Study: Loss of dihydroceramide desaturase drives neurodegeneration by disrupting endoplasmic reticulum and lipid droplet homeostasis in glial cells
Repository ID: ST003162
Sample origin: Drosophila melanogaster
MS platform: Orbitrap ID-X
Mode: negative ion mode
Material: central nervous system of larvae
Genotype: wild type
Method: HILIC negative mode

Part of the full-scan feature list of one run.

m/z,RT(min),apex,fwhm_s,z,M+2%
116.927,11.57,3.4e3,8,-,-
94.030,11.57,3.3e3,19,-,-
99.926,11.57,3.1e3,10,-,-
86.025,11.57,2.9e3,29,-,-
103.015,11.57,2.9e3,39,-,-
135.045,11.60,9.7e3,222,-,-
394.885,11.60,7.9e3,50,-,-
548.868,11.60,7.8e3,44,-,-
234.936,11.60,6.4e3,114,-,-
133.041,11.60,4.6e3,31,-,-
164.072,11.60,3.6e3,38,-,-
129.056,11.60,3.3e3,36,-,-
158.950,11.60,3.2e3,10,-,-
141.030,11.60,3.1e3,19,-,-
162.067,11.60,2.4e3,87,-,-
147.030,11.60,2.2e3,35,-,-
117.046,11.60,2.0e3,49,-,-
89.024,11.63,1.8e4,114,-,-
94.980,11.63,5.3e3,12,-,-
570.849,11.63,4.9e3,31,-,-
157.123,11.63,4.6e3,64,-,-
374.879,11.63,3.1e3,48,-,-
215.937,11.63,3.1e3,37,-,-
108.020,11.63,3.0e3,15,-,-
139.051,11.63,2.8e3,13,-,-
156.057,11.63,2.4e3,17,-,-
194.906,11.67,1.3e4,6,-,-
118.041,11.67,3.8e3,25,-,-
112.004,11.67,3.5e3,10,-,-
129.019,11.67,3.2e3,13,-,-
112.040,11.67,3.2e3,34,-,-
132.057,11.67,2.5e3,39,-,-
122.025,11.67,2.4e3,27,-,-
127.015,11.67,2.2e3,23,-,-
154.947,11.67,1.9e3,41,-,-
160.025,11.70,2.1e3,10,-,-
160.015,11.70,1.9e3,21,-,-
216.925,11.73,9.2e3,116,-,-
93.000,11.73,7.8e3,25,-,-
138.031,11.73,4.6e3,17,-,-
148.051,11.73,3.7e3,19,-,-
570.850,11.73,3.4e3,8,-,-
158.036,11.73,3.4e3,89,-,-
116.934,11.73,3.3e3,39,-,-
155.046,11.73,2.5e3,19,-,-
212.835,11.73,2.5e3,81,-,-
81.046,11.73,2.3e3,54,-,-
171.031,11.73,2.2e3,81,-,-
103.040,11.76,5.2e3,55,-,-
124.040,11.76,4.4e3,45,-,-
94.993,11.76,4.3e3,19,-,-
117.019,11.76,4.0e3,54,-,-
171.103,11.76,3.3e3,17,-,-
592.830,11.76,2.8e3,10,-,-
93.035,11.76,2.4e3,41,-,-
115.051,11.76,2.2e3,13,-,-
99.045,11.76,2.1e3,25,-,-
74.025,11.79,2.2e4,8,-,-
78.959,11.79,5.4e3,25,-,-
122.025,11.79,2.0e3,12,-,-
153.030,11.79,1.8e3,25,-,-
416.867,11.83,5.0e3,13,-,-
75.009,11.83,3.4e3,12,-,-
127.051,11.83,3.1e3,41,-,-
157.087,11.83,2.7e3,36,-,-
115.040,11.83,2.4e3,35,-,-
614.813,11.83,2.2e3,12,-,-
151.051,11.83,2.1e3,30,-,-
136.051,11.86,3.9e3,13,-,-
76.970,11.86,3.8e3,28,-,-
118.041,11.86,3.3e3,20,-,-
460.832,11.86,3.2e3,8,-,-
112.004,11.86,3.1e3,26,-,-
139.051,11.86,2.8e3,22,-,-
438.850,11.86,2.6e3,12,-,-
175.960,11.86,2.3e3,8,-,-
162.958,11.89,2.2e4,16,-,-
134.047,11.89,1.2e4,50,-,-
125.036,11.89,3.9e3,27,-,-
136.040,11.89,3.2e3,20,-,-
110.025,11.89,2.6e3,31,-,-
122.036,11.89,2.3e3,45,-,-
105.046,11.89,2.0e3,13,-,-
162.067,11.89,1.9e3,8,-,-
158.082,11.89,1.8e3,15,-,-
150.961,11.92,5.2e3,18,-,-
479.833,11.92,4.0e3,16,-,-
84.990,11.92,3.4e3,26,-,-
127.897,11.92,3.3e3,37,-,-
196.936,11.95,1.3e4,22,-,-
105.936,11.95,1.1e4,306,-,-
167.960,11.95,7.8e3,8,-,-
187.955,11.95,7.8e3,8,-,-
93.001,11.95,5.7e3,20,-,-
190.953,11.95,5.3e3,15,-,-
103.015,11.95,2.8e3,26,-,-
612.797,11.99,2.4e4,6,-,-
218.921,11.99,1.6e4,22,-,-
122.965,11.99,1.5e4,7,-,-
164.978,11.99,1.1e4,7,-,-
294.895,11.99,8.9e3,11,-,-
125.900,11.99,5.9e3,32,-,-
94.990,11.99,3.0e3,43,-,-
123.970,11.99,3.0e3,16,-,-
131.967,11.99,2.8e3,12,-,-
140.965,11.99,2.0e3,29,-,-
228.926,12.01,1.9e4,7,-,-
144.972,12.01,1.3e4,9,-,-
100.983,12.01,1.1e4,11,-,-
228.924,12.01,7.4e3,11,-,-
685.776,12.01,5.1e3,9,-,-
579.813,12.01,5.0e3,11,-,-
75.009,12.01,4.0e3,16,-,-
771.745,12.01,2.9e3,9,-,-
521.824,12.01,2.7e3,15,-,-
180.958,12.01,2.6e3,14,-,-
122.025,12.01,2.6e3,26,-,-
124.001,12.01,2.5e3,12,-,-
654.786,12.01,1.9e3,13,-,-
558.797,12.01,1.8e3,18,-,-
293.920,12.04,2.1e4,11,-,-
277.925,12.04,1.9e4,12,-,-
84.991,12.04,1.8e4,16,-,-
334.887,12.04,1.6e4,12,-,-
204.971,12.04,1.3e4,7,-,-
173.494,12.04,1.2e4,22,-,-
324.885,12.04,1.1e4,20,-,-
364.878,12.04,1.1e4,14,-,-
184.965,12.04,1.1e4,14,-,-
362.891,12.04,9.9e3,11,-,-
348.388,12.04,9.7e3,11,2,-
399.885,12.04,9.2e3,11,-,-
430.850,12.04,9.2e3,20,-,-
373.868,12.04,8.0e3,16,-,-
96.987,12.04,8.0e3,14,-,-
343.897,12.04,7.8e3,11,-,-
393.865,12.04,7.6e3,11,-,-
453.852,12.04,6.4e3,9,-,-
147.961,12.04,6.3e3,20,-,-
162.955,12.04,5.9e3,14,-,-
202.950,12.04,5.5e3,12,-,-
652.792,12.04,5.4e3,11,-,-
347.877,12.04,5.0e3,9,-,-
426.850,12.04,4.9e3,18,-,-
211.953,12.04,4.7e3,14,-,-
665.782,12.04,4.7e3,14,-,-
81.991,12.04,4.3e3,14,-,-
159.031,12.04,4.1e3,13,-,-
465.857,12.04,3.7e3,9,-,-
246.930,12.04,3.2e3,16,-,-
87.045,12.04,3.1e3,33,-,-
140.976,12.04,3.1e3,11,-,-
309.951,12.04,2.8e3,12,-,-
165.973,12.04,2.3e3,7,-,-
416.900,12.04,2.3e3,12,-,-
73.726,12.04,2.2e3,9,-,-
222.915,12.04,1.8e3,24,-,-
118.952,12.04,1.8e3,18,-,-
140.978,12.07,2.4e4,14,-,-
187.955,12.07,2.4e4,12,-,-
182.930,12.07,2.2e4,9,-,-
824.729,12.07,2.1e4,9,-,-
484.851,12.07,2.1e4,12,-,-
190.955,12.07,2.0e4,12,-,-
256.927,12.07,1.8e4,14,-,-
314.900,12.07,1.7e4,9,-,-
253.927,12.07,1.6e4,11,-,-
359.892,12.07,1.5e4,11,-,-
163.994,12.07,1.4e4,14,-,-
227.948,12.07,1.3e4,12,-,-
166.953,12.07,1.2e4,14,-,-
718.764,12.07,1.1e4,11,-,-
298.906,12.07,1.0e4,22,-,-
237.932,12.07,1.0e4,12,-,-
296.920,12.07,9.9e3,14,-,-
536.814,12.07,7.8e3,16,-,-
270.943,12.07,7.3e3,14,-,-
310.935,12.07,7.0e3,9,-,-
203.987,12.07,6.8e3,12,-,-
320.887,12.07,6.7e3,14,-,-
98.022,12.07,6.6e3,12,-,-
356.904,12.07,6.5e3,11,-,-
95.980,12.07,6.4e3,26,-,-
559.817,12.07,6.3e3,12,-,-
368.384,12.07,6.2e3,9,-,-
269.959,12.07,6.0e3,12,-,-
470.842,12.07,5.9e3,20,-,-
340.881,12.07,5.7e3,9,-,-
107.934,12.07,5.7e3,72,-,-
125.981,12.07,5.5e3,14,-,-
128.980,12.07,5.4e3,11,-,-
250.940,12.07,5.2e3,11,-,-
230.948,12.07,5.0e3,12,-,-
402.884,12.07,5.0e3,11,-,-
401.371,12.07,4.9e3,11,-,-
109.041,12.07,4.8e3,20,-,-
206.950,12.07,4.5e3,11,-,-
78.959,12.07,4.4e3,18,-,-
446.847,12.07,4.1e3,15,-,-
168.973,12.07,4.1e3,9,-,-
